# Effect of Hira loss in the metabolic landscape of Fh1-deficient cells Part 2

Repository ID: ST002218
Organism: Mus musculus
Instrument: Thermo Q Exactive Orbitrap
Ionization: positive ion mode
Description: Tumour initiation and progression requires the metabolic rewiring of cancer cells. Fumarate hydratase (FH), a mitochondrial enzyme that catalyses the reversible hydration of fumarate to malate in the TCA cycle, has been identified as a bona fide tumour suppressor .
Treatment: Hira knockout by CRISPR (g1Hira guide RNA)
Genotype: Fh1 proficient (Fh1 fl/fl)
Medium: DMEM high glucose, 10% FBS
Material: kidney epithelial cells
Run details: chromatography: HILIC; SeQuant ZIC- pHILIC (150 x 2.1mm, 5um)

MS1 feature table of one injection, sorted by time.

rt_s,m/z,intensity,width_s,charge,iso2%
586,124.998,8.3e5,12,-,-
586,87.079,6.4e5,9,-,-
586,74.096,5.0e5,15,-,-
586,88.112,4.2e5,10,-,-
586,361.087,1.7e5,12,-,-
586,71.072,1.5e5,16,-,-
587,98.984,9.1e5,15,-,-
587,600.267,5.3e5,7,-,-
587,86.096,1.5e5,36,-,-
589,362.083,9.5e5,16,-,-
589,646.282,5.1e5,6,-,-
589,283.110,2.4e5,14,-,-
589,72.055,2.0e5,16,-,-
589,105.110,1.9e5,16,-,-
589,186.124,1.7e5,26,-,-
590,257.996,9.4e5,16,-,-
590,388.254,5.2e5,25,-,-
590,262.103,5.0e5,14,-,-
590,258.071,4.9e5,13,-,-
591,102.091,6.5e5,249,-,-
591,451.188,4.7e5,6,-,-
591,386.169,4.3e5,6,-,-
591,86.096,1.5e5,10,-,-
592,416.055,2.4e5,9,-,-
594,212.084,7.0e5,9,-,-
594,296.066,5.3e5,11,-,-
594,336.087,3.9e5,16,-,-
594,208.162,2.2e5,28,-,-
595,233.113,4.4e5,10,-,-
595,130.063,1.9e5,5,-,-
595,472.265,1.1e5,9,-,-
596,98.984,7.0e5,6,-,-
596,536.165,2.2e5,28,-,-
596,215.023,2.0e5,14,-,-
596,239.149,1.6e5,21,-,-
596,148.004,1.2e5,9,-,-
597,108.056,6.2e5,19,-,-
597,702.266,2.4e5,13,-,-
597,168.069,1.6e5,20,-,-
597,193.134,1.6e5,19,-,-
597,245.150,1.4e5,9,-,-
597,570.179,1.4e5,9,-,-
597,200.040,1.3e5,14,-,-
599,212.104,7.0e5,21,-,-
599,74.096,4.3e5,21,-,-
599,383.217,3.5e5,20,-,-
599,313.175,3.1e5,21,-,-
599,151.096,3.0e5,20,-,-
599,212.178,2.7e5,21,-,-
599,349.153,2.4e5,15,-,-
599,97.040,2.2e5,13,-,-
599,213.122,1.7e5,11,-,-
599,311.146,1.6e5,13,-,-
599,103.131,1.5e5,25,-,-
599,109.076,1.4e5,15,-,-
599,117.066,1.3e5,4,-,-
599,212.071,1.2e5,9,-,-
600,312.116,1.0e6,9,-,-
600,212.105,7.7e5,30,-,-
600,86.060,7.1e5,18,-,-
600,241.154,5.6e5,25,1,-
600,501.222,5.5e5,10,-,-
600,95.060,4.4e5,25,-,-
600,212.062,3.7e5,8,-,-
600,212.010,3.0e5,20,-,-
600,391.284,3.0e5,14,-,-
600,523.204,2.5e5,8,-,-
600,298.096,2.4e5,16,-,-
600,112.087,2.2e5,16,-,-
600,100.112,2.1e5,28,-,-
600,117.091,1.9e5,29,-,-
600,375.198,1.4e5,10,-,-
600,130.159,1.4e5,21,-,-
600,161.092,1.4e5,13,-,-
600,468.173,1.3e5,8,-,-
600,610.183,1.3e5,13,-,-
600,246.133,1.3e5,11,-,-
600,198.185,1.2e5,5,-,-
600,420.259,1.1e5,8,-,-
601,157.074,7.3e5,15,1,-
601,400.244,6.0e5,29,1,-
601,92.016,3.6e5,10,-,-
601,156.084,3.2e5,16,-,-
601,228.123,2.5e5,19,-,-
601,351.113,2.4e5,21,-,-
601,401.195,1.9e5,16,-,-
601,172.097,1.8e5,13,-,-
601,212.067,1.7e5,16,-,-
601,212.008,1.7e5,15,-,-
601,156.096,1.6e5,13,-,-
601,394.189,1.6e5,21,-,-
601,408.209,1.6e5,19,-,-
601,369.160,1.6e5,8,-,-
601,163.053,1.4e5,14,-,-
601,254.994,1.2e5,14,-,-
601,179.128,1.1e5,19,-,-
601,176.989,1.1e5,15,-,-
601,342.202,1.1e5,11,-,-
602,321.115,6.6e5,10,-,-
602,217.129,4.8e5,11,-,-
